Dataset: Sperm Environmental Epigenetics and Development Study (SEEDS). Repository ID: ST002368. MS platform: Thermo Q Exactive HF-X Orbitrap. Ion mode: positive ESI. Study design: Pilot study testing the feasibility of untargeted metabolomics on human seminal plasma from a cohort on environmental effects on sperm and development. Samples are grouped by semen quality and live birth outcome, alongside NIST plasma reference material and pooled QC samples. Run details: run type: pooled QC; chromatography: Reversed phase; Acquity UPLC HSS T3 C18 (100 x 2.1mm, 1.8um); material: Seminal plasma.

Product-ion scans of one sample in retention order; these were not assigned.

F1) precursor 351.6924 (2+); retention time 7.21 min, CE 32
- 68.186[23.8]
- 86.096[100.0]
- 110.072[48.9]
- 132.103[22.5]
- 218.866[37.0]
- 322.954[24.5]
- 336.925[29.2]
- 337.127[22.0]

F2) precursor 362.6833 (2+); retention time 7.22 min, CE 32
- 92.216[100.0]
- 275.245[81.9]
- 291.424[95.5]
- 394.937[90.3]
- 437.952[84.7]

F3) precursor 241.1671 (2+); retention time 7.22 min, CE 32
- 57.032[16.1]
- 81.070[25.0]
- 166.121[13.8]
- 183.912[82.0]
- 201.923[31.7]
- 223.158[41.1]
- 227.023[100.0]
- 227.936[25.9]
- 229.001[74.5]
- 243.020[31.0]

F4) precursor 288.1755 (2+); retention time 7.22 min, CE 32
- 84.081[100.0]
- 99.043[10.2]
- 110.071[17.2]
- 209.089[12.3]
- 237.145[16.6]
- 258.145[14.2]
- 279.171[59.9]
- 279.669[22.9]
- 288.177[94.8]
- 429.232[14.0]

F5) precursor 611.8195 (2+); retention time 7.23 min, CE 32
- 86.096[61.9]
- 110.071[100.0]
- 119.082[30.8]
- 120.081[26.1]
- 129.102[36.3]
- 136.076[25.0]
- 230.113[19.0]
- 251.151[19.1]
- 385.152[19.8]
- 498.239[27.0]

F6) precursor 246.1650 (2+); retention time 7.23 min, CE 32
- 81.070[24.1]
- 85.029[17.3]
- 114.103[25.5]
- 183.912[100.0]
- 199.944[32.7]
- 201.924[19.5]
- 213.958[33.8]
- 217.954[49.7]
- 231.970[18.6]
- 237.161[22.4]

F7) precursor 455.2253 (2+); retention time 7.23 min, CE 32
- 86.097[17.3]
- 87.044[38.7]
- 89.060[100.0]
- 99.044[38.1]
- 110.072[29.8]
- 111.044[40.8]
- 133.086[66.1]
- 151.098[15.9]
- 155.070[25.2]
- 177.114[19.6]

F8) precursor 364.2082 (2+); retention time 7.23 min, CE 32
- 84.044[100.0]
- 86.096[59.6]
- 101.070[34.4]
- 116.071[25.5]
- 122.096[42.8]
- 129.066[22.1]
- 132.102[26.9]
- 197.129[47.4]
- 254.150[34.6]
- 341.183[24.9]

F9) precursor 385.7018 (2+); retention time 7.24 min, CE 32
- 74.060[100.0]
- 76.024[57.0]
- 156.076[82.0]
- 223.372[67.2]

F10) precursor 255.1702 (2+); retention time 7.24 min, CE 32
- 81.070[100.0]
- 99.080[69.7]
- 114.103[94.5]
- 237.159[39.5]
- 238.100[68.5]
- 240.936[12.4]
- 241.039[18.4]
- 246.166[15.7]
- 290.212[60.9]
- 349.256[38.6]

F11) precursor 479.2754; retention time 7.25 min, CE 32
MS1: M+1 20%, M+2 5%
- 69.070[3.7]
- 84.045[3.4]
- 130.050[4.5]
- 143.086[3.3]
- 157.101[3.0]
- 185.096[7.9]
- 203.107[4.1]
- 237.122[3.7]
- 350.233[8.6]
- 479.279[100.0]

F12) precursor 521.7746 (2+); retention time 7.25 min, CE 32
- 84.044[51.4]
- 86.096[40.8]
- 102.055[100.0]
- 129.102[76.9]
- 241.082[48.0]
- 259.092[41.8]
- 261.156[92.5]
- 360.224[73.9]
- 459.292[66.0]
- 471.170[55.4]

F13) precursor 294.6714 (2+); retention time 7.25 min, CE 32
- 60.045[7.6]
- 84.044[8.6]
- 86.096[100.0]
- 101.071[28.9]
- 105.066[15.1]
- 132.102[35.0]
- 181.062[8.5]
- 216.098[29.7]
- 327.129[6.5]
- 344.156[25.9]

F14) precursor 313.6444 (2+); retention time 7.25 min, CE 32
- 86.096[46.2]
- 91.054[25.2]
- 149.023[14.3]
- 281.051[20.5]
- 298.640[18.2]
- 299.062[100.0]
- 300.062[27.3]
- 313.644[68.4]
- 352.092[9.2]
- 513.198[9.7]

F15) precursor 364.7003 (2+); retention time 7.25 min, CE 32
- 84.044[100.0]
- 86.097[62.4]
- 101.071[39.3]
- 116.071[24.4]
- 122.097[43.2]
- 132.102[34.9]
- 197.128[60.1]
- 254.151[26.8]
- 323.174[20.6]
- 341.184[30.9]

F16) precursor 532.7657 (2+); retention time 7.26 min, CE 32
- 84.044[8.6]
- 84.081[11.9]
- 86.096[6.6]
- 102.055[9.2]
- 110.072[11.5]
- 129.102[13.8]
- 130.086[5.9]
- 147.113[8.0]
- 471.181[5.8]
- 532.766[100.0]

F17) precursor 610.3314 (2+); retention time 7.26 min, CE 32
- 86.096[100.0]
- 101.071[36.0]
- 110.071[63.0]
- 120.081[39.3]
- 129.103[29.5]
- 136.075[22.3]
- 384.148[81.7]
- 451.230[23.7]
- 488.244[39.1]
- 497.233[87.2]

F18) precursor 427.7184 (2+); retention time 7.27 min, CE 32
- 73.080[34.9]
- 84.044[50.1]
- 110.071[100.0]
- 115.419[28.6]
- 302.801[48.9]
- 311.162[44.7]
- 382.189[53.3]
- 382.688[32.3]
- 391.183[32.5]
- 851.284[29.9]

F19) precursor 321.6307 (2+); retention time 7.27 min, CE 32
- 50.289[43.9]
- 86.096[100.0]
- 89.225[46.4]
- 153.593[43.8]
- 253.477[42.9]
- 297.710[56.5]

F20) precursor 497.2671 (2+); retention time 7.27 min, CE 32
- 84.045[32.1]
- 86.097[82.4]
- 110.072[37.1]
- 129.102[49.5]
- 136.076[43.6]
- 217.082[83.1]
- 245.077[100.0]
- 424.219[28.7]
- 523.292[32.0]
- 636.372[30.8]

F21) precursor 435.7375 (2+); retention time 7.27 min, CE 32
- 70.065[23.4]
- 72.081[100.0]
- 113.071[30.1]
- 212.140[82.5]
- 240.134[35.4]
- 251.140[18.9]
- 403.230[40.6]
- 405.703[21.5]
- 532.273[45.6]
- 631.341[70.9]

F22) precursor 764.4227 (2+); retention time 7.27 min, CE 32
- 110.072[66.3]
- 129.102[90.8]
- 147.077[64.4]
- 185.165[97.0]
- 213.160[58.0]
- 243.144[55.7]
- 257.121[51.0]
- 517.274[91.2]
- 616.341[100.0]
- 715.406[58.8]

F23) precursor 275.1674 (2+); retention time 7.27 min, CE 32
- 110.071[17.7]
- 206.160[11.9]
- 220.157[31.1]
- 220.658[9.1]
- 229.162[37.0]
- 243.158[17.3]
- 252.165[100.0]
- 252.666[24.4]
- 260.904[8.6]
- 275.169[58.0]

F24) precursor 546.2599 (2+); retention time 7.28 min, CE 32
- 86.096[15.9]
- 110.071[23.7]
- 120.081[100.0]
- 267.135[24.6]
- 399.199[40.1]
- 399.699[12.2]
- 501.212[9.6]
- 615.248[32.6]
- 825.390[29.1]
- 826.387[11.9]

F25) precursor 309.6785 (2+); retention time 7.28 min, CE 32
- 84.044[32.7]
- 110.071[64.1]
- 130.051[71.5]
- 156.075[42.7]
- 204.634[30.1]
- 208.886[38.1]
- 218.868[37.5]
- 262.894[42.8]
- 286.677[55.2]
- 309.677[100.0]

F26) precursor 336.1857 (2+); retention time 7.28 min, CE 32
- 110.071[52.1]
- 119.050[10.9]
- 136.076[100.0]
- 156.078[68.3]
- 218.867[11.2]
- 301.126[10.4]
- 318.173[16.2]
- 319.141[27.3]
- 444.283[12.0]
- 462.305[9.5]

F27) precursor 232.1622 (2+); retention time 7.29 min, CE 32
- 85.028[93.4]
- 143.070[73.1]
- 165.115[28.4]
- 174.126[26.4]
- 183.912[100.0]
- 199.942[37.7]
- 200.153[36.2]
- 201.045[36.7]
- 217.954[50.9]
- 219.027[26.3]

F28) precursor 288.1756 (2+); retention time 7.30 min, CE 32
- 84.081[83.0]
- 148.566[45.8]
- 156.078[30.3]
- 157.079[60.9]
- 199.136[42.8]
- 254.609[31.7]
- 263.619[30.2]
- 272.624[35.1]
- 279.171[33.4]
- 288.178[100.0]

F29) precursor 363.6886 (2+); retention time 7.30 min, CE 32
- 110.072[83.8]
- 136.076[100.0]
- 165.055[35.9]
- 167.094[47.0]
- 178.062[38.5]
- 195.087[96.1]
- 297.185[43.8]
- 315.196[44.8]
- 345.678[44.3]
- 376.163[43.4]

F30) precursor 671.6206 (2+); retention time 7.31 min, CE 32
- 101.071[33.8]
- 110.071[100.0]
- 129.102[27.9]
- 132.102[35.3]
- 201.124[87.7]
- 460.282[42.9]
- 808.431[34.1]
- 808.768[31.7]
- 809.106[25.0]
- 851.453[28.5]

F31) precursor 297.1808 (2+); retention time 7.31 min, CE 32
- 73.047[3.2]
- 265.018[7.4]
- 266.991[4.5]
- 281.051[19.5]
- 283.030[18.4]
- 299.061[100.0]
- 300.061[7.2]

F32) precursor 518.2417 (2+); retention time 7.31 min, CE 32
- 84.045[66.8]
- 86.097[59.7]
- 110.072[91.1]
- 120.081[100.0]
- 129.102[46.8]
- 157.061[66.7]
- 175.072[44.0]
- 188.070[53.7]
- 203.067[69.5]
- 603.332[72.6]

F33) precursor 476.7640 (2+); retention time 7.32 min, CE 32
- 84.044[39.3]
- 86.096[100.0]
- 101.071[26.2]
- 110.071[31.2]
- 132.102[16.9]
- 223.155[24.1]
- 251.150[27.0]
- 281.640[17.4]
- 354.675[18.3]
- 708.343[34.2]

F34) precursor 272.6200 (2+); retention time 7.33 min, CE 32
- 85.028[100.0]
- 110.071[13.2]
- 111.081[25.8]
- 129.091[16.5]
- 156.077[25.4]
- 213.112[58.7]
- 254.608[7.9]
- 258.902[10.5]
- 263.616[7.0]
- 371.156[7.1]

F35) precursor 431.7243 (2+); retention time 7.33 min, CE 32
- 70.065[56.0]
- 120.065[30.1]
- 120.082[100.0]
- 255.109[18.8]
- 267.135[24.8]
- 272.135[18.5]
- 284.664[23.4]
- 386.179[57.9]
- 422.724[21.3]
- 596.314[41.6]

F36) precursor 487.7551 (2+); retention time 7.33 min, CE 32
- 86.096[21.6]
- 110.071[100.0]
- 156.077[40.6]
- 201.124[28.4]
- 223.155[18.7]
- 251.150[14.6]
- 442.270[35.1]
- 487.756[50.5]
- 572.998[23.5]
- 724.361[19.0]

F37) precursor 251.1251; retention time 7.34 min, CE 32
- 188.971[46.6]
- 192.964[7.5]
- 193.083[100.0]
- 202.988[6.8]
- 206.980[75.7]
- 218.980[36.9]
- 220.996[8.3]
- 223.158[6.9]
- 236.991[44.4]

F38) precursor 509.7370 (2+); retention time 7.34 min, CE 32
- 110.071[51.0]
- 111.075[11.7]
- 156.077[35.7]
- 157.080[15.0]
- 445.283[17.0]
- 463.300[32.0]
- 491.285[62.8]
- 494.732[31.9]
- 495.232[13.4]
- 509.738[100.0]

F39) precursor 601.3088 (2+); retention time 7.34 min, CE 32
- 84.044[33.2]
- 84.081[27.8]
- 86.097[100.0]
- 101.071[16.0]
- 110.071[66.3]
- 120.081[49.0]
- 129.102[39.4]
- 136.076[45.2]
- 223.107[21.6]
- 601.315[33.7]

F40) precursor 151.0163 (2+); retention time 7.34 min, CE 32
- 72.937[32.8]
- 74.953[13.0]
- 86.953[24.5]
- 88.968[41.5]
- 90.948[18.5]
- 102.948[15.0]
- 104.963[100.0]
- 118.943[12.3]
- 118.979[23.3]
- 122.974[11.1]

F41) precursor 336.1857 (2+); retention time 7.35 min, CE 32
- 84.044[40.6]
- 86.097[100.0]
- 110.071[60.9]
- 136.076[57.3]
- 156.077[83.0]
- 258.869[19.7]
- 288.601[20.1]
- 308.899[20.8]
- 319.144[28.6]
- 381.638[27.4]

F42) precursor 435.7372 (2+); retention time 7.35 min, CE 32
- 70.065[100.0]
- 72.081[17.4]
- 77.338[15.5]
- 81.070[21.8]
- 97.299[15.3]
- 110.072[53.2]
- 122.315[17.2]
- 302.784[26.8]
- 418.257[25.8]

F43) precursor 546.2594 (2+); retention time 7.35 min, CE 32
- 86.096[61.5]
- 110.071[100.0]
- 120.082[78.7]
- 129.103[65.9]
- 136.077[47.4]
- 173.129[72.7]
- 186.124[88.8]
- 712.365[65.2]
- 712.873[52.1]
- 719.882[52.2]

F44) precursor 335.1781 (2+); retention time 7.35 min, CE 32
- 81.070[17.6]
- 93.868[14.7]
- 110.072[54.3]
- 136.076[34.9]
- 156.077[100.0]
- 261.063[19.3]
- 297.188[13.4]
- 301.131[18.3]
- 319.136[58.1]
- 353.717[14.2]

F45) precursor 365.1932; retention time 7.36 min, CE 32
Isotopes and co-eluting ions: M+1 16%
- 86.095[11.7]
- 110.071[55.9]
- 136.074[19.0]
- 215.958[12.2]
- 218.868[12.6]
- 236.162[17.5]
- 303.193[80.0]
- 320.223[53.7]
- 336.927[13.5]
- 347.183[100.0]

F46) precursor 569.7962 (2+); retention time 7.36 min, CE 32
- 84.045[87.9]
- 86.097[64.4]
- 101.071[49.9]
- 102.055[30.7]
- 110.072[61.6]
- 129.102[28.7]
- 136.076[100.0]
- 147.076[32.7]
- 560.291[34.5]
- 792.431[27.6]

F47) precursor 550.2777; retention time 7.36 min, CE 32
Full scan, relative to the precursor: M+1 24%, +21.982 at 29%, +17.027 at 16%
- 86.097[6.9]
- 110.072[6.5]
- 248.167[8.2]
- 266.176[5.3]
- 360.250[11.4]
- 378.263[25.0]
- 396.275[100.0]
- 458.232[8.5]
- 532.270[6.7]
- 550.278[88.1]

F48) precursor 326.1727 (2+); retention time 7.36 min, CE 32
- 81.070[30.6]
- 83.609[16.8]
- 110.071[54.2]
- 124.576[19.0]
- 136.075[35.3]
- 156.076[100.0]
- 301.127[23.9]
- 319.136[39.1]
- 332.897[20.3]
- 641.338[21.9]

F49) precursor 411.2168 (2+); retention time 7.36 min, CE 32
- 84.044[55.9]
- 84.081[20.2]
- 86.097[91.4]
- 101.071[34.3]
- 110.071[100.0]
- 251.147[30.4]
- 299.154[19.9]
- 365.186[24.1]
- 375.239[20.9]
- 393.230[27.4]

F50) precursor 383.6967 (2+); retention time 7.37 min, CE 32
- 55.311[44.5]
- 84.044[100.0]
- 110.070[65.9]
- 156.078[96.9]
- 190.516[43.5]
- 202.487[48.7]
- 338.670[95.0]
- 368.420[46.6]

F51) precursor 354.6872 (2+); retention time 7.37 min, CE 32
- 84.045[14.1]
- 86.096[30.4]
- 110.071[68.6]
- 112.112[35.4]
- 114.054[16.0]
- 156.077[100.0]
- 161.092[16.1]
- 209.130[19.0]
- 227.139[69.5]
- 288.192[30.0]

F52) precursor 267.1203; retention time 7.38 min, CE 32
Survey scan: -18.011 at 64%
- 78.015[7.4]
- 81.070[8.8]
- 110.071[9.4]
- 120.081[7.6]
- 173.126[7.7]
- 209.077[11.5]
- 249.105[10.3]
- 267.121[100.0]

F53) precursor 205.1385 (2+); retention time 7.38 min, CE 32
- 118.076[33.7]
- 127.956[24.3]
- 133.081[33.9]
- 139.081[69.9]
- 145.966[35.8]
- 172.986[23.8]
- 177.957[42.4]
- 190.996[100.0]
- 191.972[56.5]
- 196.133[41.3]

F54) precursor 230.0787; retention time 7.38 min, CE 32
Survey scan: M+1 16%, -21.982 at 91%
- 86.096[7.8]
- 90.029[6.5]
- 90.949[6.0]
- 117.074[7.5]
- 187.927[8.2]
- 230.078[100.0]

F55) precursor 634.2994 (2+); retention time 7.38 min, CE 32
- 110.071[61.1]
- 113.071[12.2]
- 129.102[8.1]
- 212.140[35.3]
- 240.134[22.6]
- 559.786[8.5]
- 612.305[100.0]
- 612.804[58.0]
- 885.407[13.6]
- 984.476[21.0]

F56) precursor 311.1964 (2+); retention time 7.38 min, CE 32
- 86.097[100.0]
- 110.072[70.6]
- 156.078[65.3]
- 208.882[22.4]
- 284.880[30.1]
- 293.184[32.7]
- 296.914[33.4]
- 302.789[31.3]
- 444.289[25.7]
- 462.293[20.6]

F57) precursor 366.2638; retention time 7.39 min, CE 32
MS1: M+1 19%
- 110.072[1.6]
- 122.098[1.8]
- 123.103[2.2]
- 138.057[5.4]
- 180.957[1.9]
- 236.167[5.8]
- 274.086[1.7]
- 348.258[6.2]
- 366.268[100.0]

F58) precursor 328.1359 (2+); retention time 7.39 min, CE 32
- 61.313[39.7]
- 85.028[71.4]
- 98.984[70.0]
- 139.571[41.5]
- 153.975[44.6]
- 236.858[49.1]
- 302.789[46.4]
- 319.132[77.9]
- 328.132[100.0]
- 426.580[50.6]

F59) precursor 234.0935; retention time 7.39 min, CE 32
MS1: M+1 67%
- 84.960[27.2]
- 139.052[16.5]
- 145.050[53.9]
- 161.065[64.2]
- 183.078[65.9]
- 202.048[20.0]
- 205.092[76.5]
- 220.064[16.1]
- 234.093[100.0]

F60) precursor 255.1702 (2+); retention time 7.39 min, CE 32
- 84.960[47.3]
- 100.953[32.5]
- 139.072[31.3]
- 223.062[37.3]
- 225.044[56.6]
- 227.020[37.9]
- 237.162[60.0]
- 240.937[100.0]
- 241.037[92.4]
- 387.724[25.6]

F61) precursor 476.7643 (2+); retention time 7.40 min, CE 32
- 86.097[67.0]
- 110.071[34.2]
- 248.164[19.9]
- 360.251[38.1]
- 378.264[63.8]
- 396.275[53.6]
- 440.218[21.5]
- 458.230[100.0]
- 459.237[18.4]
- 708.333[18.3]

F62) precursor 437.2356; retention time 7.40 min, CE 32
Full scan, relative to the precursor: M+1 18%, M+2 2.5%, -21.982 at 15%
- 436.952[0.7]
- 437.236[100.0]
- 437.456[0.8]
- 437.516[0.8]

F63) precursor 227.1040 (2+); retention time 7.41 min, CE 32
- 84.080[2.3]
- 84.960[3.6]
- 161.064[6.0]
- 183.078[7.5]
- 195.120[4.1]
- 205.091[17.2]
- 212.947[2.4]
- 227.104[100.0]
- 228.996[3.0]
- 233.071[3.8]

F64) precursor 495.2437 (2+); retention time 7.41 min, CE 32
- 70.065[100.0]
- 72.081[29.9]
- 86.096[18.4]
- 110.072[41.1]
- 120.081[23.7]
- 186.124[17.0]
- 398.707[55.4]
- 437.232[26.6]
- 597.238[16.7]
- 614.269[48.0]

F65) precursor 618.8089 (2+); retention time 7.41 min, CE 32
- 86.096[68.2]
- 110.072[58.6]
- 129.102[70.1]
- 136.076[46.6]
- 217.081[55.7]
- 226.119[23.5]
- 245.077[100.0]
- 358.161[70.0]
- 471.240[26.3]
- 667.298[41.7]

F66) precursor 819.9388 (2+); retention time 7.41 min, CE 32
- 120.081[25.7]
- 126.055[18.2]
- 129.102[100.0]
- 130.050[35.0]
- 136.075[68.7]
- 147.077[43.9]
- 173.128[35.0]
- 201.122[20.4]
- 805.734[18.5]
- 1001.478[28.4]

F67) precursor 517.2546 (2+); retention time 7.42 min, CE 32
- 84.045[20.4]
- 84.081[11.4]
- 86.096[39.4]
- 87.055[11.3]
- 110.071[100.0]
- 129.102[9.7]
- 136.076[31.0]
- 201.123[10.1]
- 209.140[8.7]
- 237.126[15.4]

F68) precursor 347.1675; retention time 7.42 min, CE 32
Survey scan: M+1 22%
- 84.044[19.0]
- 89.070[10.3]
- 110.071[26.9]
- 130.050[20.7]
- 156.076[16.9]
- 159.116[12.4]
- 213.099[24.9]
- 279.112[12.2]
- 328.663[10.5]
- 347.167[100.0]

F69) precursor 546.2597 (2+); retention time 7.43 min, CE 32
- 120.081[100.0]
- 249.124[11.2]
- 267.134[27.3]
- 356.653[11.8]
- 399.199[35.4]
- 537.257[12.5]
- 615.248[41.7]
- 797.394[11.8]
- 825.385[32.5]
- 826.379[10.6]

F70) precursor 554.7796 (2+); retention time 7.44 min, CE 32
- 84.045[51.1]
- 84.081[43.9]
- 86.096[89.0]
- 110.071[100.0]
- 120.081[68.5]
- 129.102[90.4]
- 136.076[40.7]
- 217.081[57.3]
- 245.076[96.8]
- 358.162[42.9]

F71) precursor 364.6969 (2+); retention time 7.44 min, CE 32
- 110.071[80.0]
- 136.076[100.0]
- 167.093[19.5]
- 182.082[22.1]
- 195.086[43.4]
- 295.175[31.1]
- 337.679[30.5]
- 346.687[21.2]
- 347.184[31.6]
- 376.163[30.9]

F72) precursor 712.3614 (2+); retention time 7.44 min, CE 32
- 101.071[18.8]
- 110.072[60.0]
- 129.102[24.1]
- 136.076[100.0]
- 712.371[35.1]
- 804.074[22.2]
- 804.413[23.8]
- 868.431[23.4]
- 868.772[27.5]
- 869.109[21.2]

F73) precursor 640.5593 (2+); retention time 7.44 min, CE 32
- 101.071[14.9]
- 102.056[8.0]
- 110.071[100.0]
- 112.112[6.8]
- 120.081[25.5]
- 129.102[22.5]
- 130.050[6.3]
- 136.075[28.3]
- 147.077[6.2]
- 201.127[7.3]

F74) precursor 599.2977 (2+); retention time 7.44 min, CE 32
- 84.045[31.8]
- 84.081[34.6]
- 86.097[100.0]
- 110.071[58.8]
- 129.102[75.7]
- 187.145[32.4]
- 590.293[62.5]
- 599.301[74.9]
- 688.702[53.1]
- 689.029[52.6]

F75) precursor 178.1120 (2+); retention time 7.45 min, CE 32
- 84.960[46.0]
- 88.021[48.3]
- 127.956[20.7]
- 132.081[21.5]
- 132.958[20.5]
- 145.967[50.5]
- 163.976[22.0]
- 170.097[21.9]
- 170.601[25.2]
- 178.114[100.0]

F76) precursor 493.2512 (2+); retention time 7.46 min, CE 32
- 72.081[99.2]
- 113.071[33.0]
- 187.108[17.3]
- 195.113[16.4]
- 212.139[100.0]
- 239.151[17.6]
- 240.134[51.5]
- 532.273[77.8]
- 647.300[41.6]
- 746.369[63.2]

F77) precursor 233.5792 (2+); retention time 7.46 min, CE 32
- 86.096[31.8]
- 129.525[81.7]
- 184.073[91.4]
- 201.046[37.1]
- 205.566[32.9]
- 224.574[80.1]
- 227.059[91.7]
- 233.579[34.0]
- 240.099[100.0]
- 245.070[42.2]

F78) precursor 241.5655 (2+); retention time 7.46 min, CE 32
- 97.101[17.6]
- 183.912[100.0]
- 184.074[45.1]
- 190.550[13.3]
- 201.923[31.9]
- 227.938[34.7]
- 229.002[15.2]
- 232.560[40.3]
- 256.003[40.9]
- 261.042[13.2]

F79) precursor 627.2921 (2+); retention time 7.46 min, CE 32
- 110.072[84.4]
- 112.112[32.0]
- 120.081[35.1]
- 129.102[25.1]
- 211.181[36.0]
- 212.141[34.9]
- 240.134[20.4]
- 605.299[100.0]
- 605.795[46.2]
- 751.050[20.0]

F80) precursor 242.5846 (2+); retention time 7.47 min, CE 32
- 183.912[100.0]
- 184.913[6.8]
- 196.919[10.5]
- 201.922[28.6]
- 203.938[9.8]
- 224.574[8.3]
- 227.938[33.6]
- 229.002[8.2]
- 229.917[9.5]
- 240.099[7.5]

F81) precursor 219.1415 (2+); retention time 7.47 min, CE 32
- 132.079[18.8]
- 147.084[14.3]
- 153.084[33.0]
- 173.046[12.9]
- 187.001[36.1]
- 190.996[15.2]
- 201.047[13.2]
- 201.132[21.0]
- 205.012[100.0]
- 210.136[29.3]

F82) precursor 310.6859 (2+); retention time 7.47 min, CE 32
- 84.044[32.4]
- 86.097[76.5]
- 110.071[79.2]
- 130.050[58.8]
- 156.077[98.7]
- 256.167[24.8]
- 269.163[38.1]
- 287.683[54.2]
- 296.916[50.9]
- 310.686[100.0]

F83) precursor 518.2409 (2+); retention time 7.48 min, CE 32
- 105.066[39.9]
- 188.071[79.2]
- 203.066[58.2]
- 205.097[57.0]
- 474.282[30.6]
- 509.236[41.5]
- 518.241[76.9]
- 603.324[72.2]
- 732.368[100.0]
- 833.415[35.7]

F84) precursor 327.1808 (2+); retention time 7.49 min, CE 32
- 110.072[11.9]
- 119.049[17.0]
- 123.045[26.6]
- 147.045[15.7]
- 165.055[22.4]
- 281.175[32.1]
- 304.179[82.5]
- 304.680[30.1]
- 327.183[100.0]
- 334.237[27.0]

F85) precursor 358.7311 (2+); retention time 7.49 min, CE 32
- 74.060[16.8]
- 86.096[38.3]
- 129.102[15.3]
- 130.086[12.4]
- 147.113[22.6]
- 187.144[100.0]
- 215.139[33.5]
- 243.133[14.5]
- 260.197[16.0]
- 502.324[26.2]

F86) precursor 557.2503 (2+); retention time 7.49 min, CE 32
- 86.096[5.5]
- 110.071[4.9]
- 120.081[7.4]
- 442.715[14.1]
- 443.215[5.6]
- 538.348[12.0]
- 539.361[5.8]
- 548.738[12.6]
- 549.235[4.9]
- 557.250[100.0]

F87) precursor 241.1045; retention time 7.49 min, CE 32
- 159.067[29.7]
- 181.048[100.0]
- 183.912[61.3]
- 201.923[20.8]
- 210.991[9.4]
- 223.163[16.1]
- 227.019[32.9]
- 227.939[21.8]
- 229.001[42.5]
- 241.104[96.1]

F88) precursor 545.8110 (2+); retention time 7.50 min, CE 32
- 120.081[100.0]
- 249.124[11.2]
- 267.134[31.6]
- 399.198[63.6]
- 413.196[14.8]
- 472.733[11.4]
- 486.731[11.8]
- 537.255[11.6]
- 615.250[29.1]
- 825.386[36.6]

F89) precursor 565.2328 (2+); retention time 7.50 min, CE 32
- 84.044[26.1]
- 86.097[34.6]
- 110.072[100.0]
- 120.081[27.2]
- 411.166[50.7]
- 444.288[26.3]
- 450.697[22.7]
- 547.324[77.2]
- 556.228[43.4]
- 556.723[39.3]

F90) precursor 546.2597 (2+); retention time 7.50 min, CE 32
- 86.096[10.2]
- 120.081[100.0]
- 249.123[9.7]
- 267.134[30.6]
- 399.198[55.4]
- 399.699[15.3]
- 413.199[12.7]
- 615.248[25.7]
- 825.387[31.8]
- 826.382[11.3]

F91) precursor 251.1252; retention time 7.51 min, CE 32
- 156.997[23.4]
- 174.956[12.0]
- 188.970[59.6]
- 192.965[12.6]
- 193.085[24.8]
- 206.980[100.0]
- 218.980[51.0]
- 220.994[10.6]
- 222.977[10.0]
- 236.992[72.7]

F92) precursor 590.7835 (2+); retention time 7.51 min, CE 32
- 86.096[13.7]
- 110.071[37.9]
- 113.071[20.1]
- 156.077[35.3]
- 212.139[57.7]
- 240.134[30.7]
- 568.788[100.0]
- 569.289[51.5]
- 798.373[20.8]
- 897.443[33.5]

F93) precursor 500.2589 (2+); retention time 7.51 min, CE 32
- 72.081[92.4]
- 113.071[29.5]
- 114.055[13.7]
- 201.124[16.8]
- 212.140[100.0]
- 240.134[53.9]
- 532.273[33.8]
- 661.316[39.4]
- 760.384[73.7]
- 761.386[21.5]

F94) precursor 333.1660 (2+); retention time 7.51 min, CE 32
- 86.096[41.1]
- 88.040[14.2]
- 110.071[56.3]
- 141.066[12.0]
- 156.077[100.0]
- 183.115[11.9]
- 201.124[99.0]
- 297.186[13.8]
- 315.197[23.3]
- 437.215[55.2]

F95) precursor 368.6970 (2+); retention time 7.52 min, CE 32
- 95.085[23.3]
- 159.118[23.4]
- 175.118[52.7]
- 228.596[27.1]
- 297.184[42.6]
- 315.196[32.7]
- 333.202[35.9]
- 350.205[100.0]
- 351.209[22.0]
- 430.203[21.3]

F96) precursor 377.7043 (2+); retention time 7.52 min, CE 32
- 84.081[17.7]
- 86.097[24.2]
- 87.056[19.9]
- 88.039[23.0]
- 104.107[16.9]
- 319.092[25.5]
- 347.176[100.0]
- 355.695[44.4]
- 365.811[17.5]
- 377.706[49.6]

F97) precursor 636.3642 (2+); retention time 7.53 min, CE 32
- 101.071[20.7]
- 102.055[14.5]
- 110.071[100.0]
- 120.081[42.2]
- 129.102[47.1]
- 130.050[43.3]
- 136.076[28.2]
- 147.076[39.6]
- 185.166[8.4]
- 195.088[11.4]

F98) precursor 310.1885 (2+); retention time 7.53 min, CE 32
- 85.028[18.4]
- 110.071[38.2]
- 130.050[13.3]
- 156.076[21.1]
- 204.635[22.1]
- 256.179[12.4]
- 274.189[31.3]
- 287.168[100.0]
- 287.670[26.5]
- 292.197[24.8]

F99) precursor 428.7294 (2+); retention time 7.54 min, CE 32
- 72.081[100.0]
- 104.107[29.3]
- 113.071[29.6]
- 184.073[39.5]
- 212.139[71.5]
- 240.134[32.9]
- 274.189[26.6]
- 403.230[91.3]
- 518.257[35.6]
- 617.326[49.8]

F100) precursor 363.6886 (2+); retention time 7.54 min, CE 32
- 110.071[75.1]
- 136.075[71.9]
- 165.055[24.0]
- 167.092[42.7]
- 178.062[32.2]
- 195.087[100.0]
- 297.184[25.5]
- 336.672[42.3]
- 345.680[31.7]
- 376.162[58.4]
